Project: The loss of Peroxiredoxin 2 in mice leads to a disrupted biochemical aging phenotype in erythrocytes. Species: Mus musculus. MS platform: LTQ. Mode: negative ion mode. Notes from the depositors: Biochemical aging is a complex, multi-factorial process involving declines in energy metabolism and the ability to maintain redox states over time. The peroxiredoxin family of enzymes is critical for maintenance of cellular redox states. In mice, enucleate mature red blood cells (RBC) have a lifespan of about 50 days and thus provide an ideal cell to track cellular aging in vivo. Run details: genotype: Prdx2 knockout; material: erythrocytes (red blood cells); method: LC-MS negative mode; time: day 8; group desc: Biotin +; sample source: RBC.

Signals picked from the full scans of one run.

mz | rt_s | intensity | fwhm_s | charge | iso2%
530.8 | 33 | 4.0e4 | 2 | 1 | 3
364.8 | 33 | 1.4e4 | 2 | 1 | -
265.0 | 33 | 3.9e5 | 3 | 1 | -
132.1 | 33 | 9.0e4 | 3 | - | -
339.0 | 33 | 2.8e4 | 3 | 1 | -
450.8 | 34 | 2.3e4 | 2 | - | -
370.9 | 34 | 1.3e4 | 3 | - | -
185.0 | 35 | 1.5e5 | 3 | 1 | -
167.0 | 35 | 2.4e4 | 3 | 1 | -
283.0 | 36 | 2.5e4 | 3 | - | -
362.8 | 36 | 2.2e4 | 2 | - | -
169.0 | 36 | 4.4e4 | 3 | - | -
171.1 | 36 | 3.9e4 | 3 | - | -
195.0 | 37 | 3.2e5 | 3 | - | -
292.8 | 37 | 1.4e5 | 2 | - | -
390.6 | 37 | 1.1e5 | 2 | - | -
143.0 | 37 | 7.2e4 | 4 | - | -
488.5 | 37 | 6.2e4 | 3 | - | -
586.3 | 37 | 2.7e4 | 2 | - | -
364.8 | 37 | 1.6e4 | 3 | - | -
130.1 | 37 | 1.5e4 | 3 | - | -
269.0 | 37 | 1.4e4 | 3 | 1 | -
229.0 | 37 | 1.4e4 | 3 | - | -
506.0 | 37 | 4.0e4 | 2 | 1 | 4
603.7 | 37 | 1.7e4 | 2 | - | -
252.5 | 37 | 1.3e4 | 2 | - | -
146.1 | 38 | 3.0e4 | 3 | - | -
708.7 | 38 | 4.5e4 | 2 | 1 | 14
565.1 | 38 | 3.5e4 | 3 | - | -
206.9 | 38 | 2.8e4 | 2 | - | -
133.0 | 39 | 1.8e5 | 2 | - | -
611.1 | 39 | 1.3e5 | 3 | 1 | 17
464.2 | 39 | 3.2e4 | 2 | - | -
195.8 | 39 | 8.4e4 | 3 | 1 | -
193.8 | 39 | 5.8e4 | 3 | - | -
303.0 | 39 | 3.5e4 | 2 | 1 | -
462.5 | 39 | 3.5e4 | 2 | 1 | -
515.3 | 39 | 2.8e4 | 1 | - | -
517.3 | 39 | 2.7e4 | 3 | - | -
461.7 | 39 | 2.4e4 | 3 | - | -
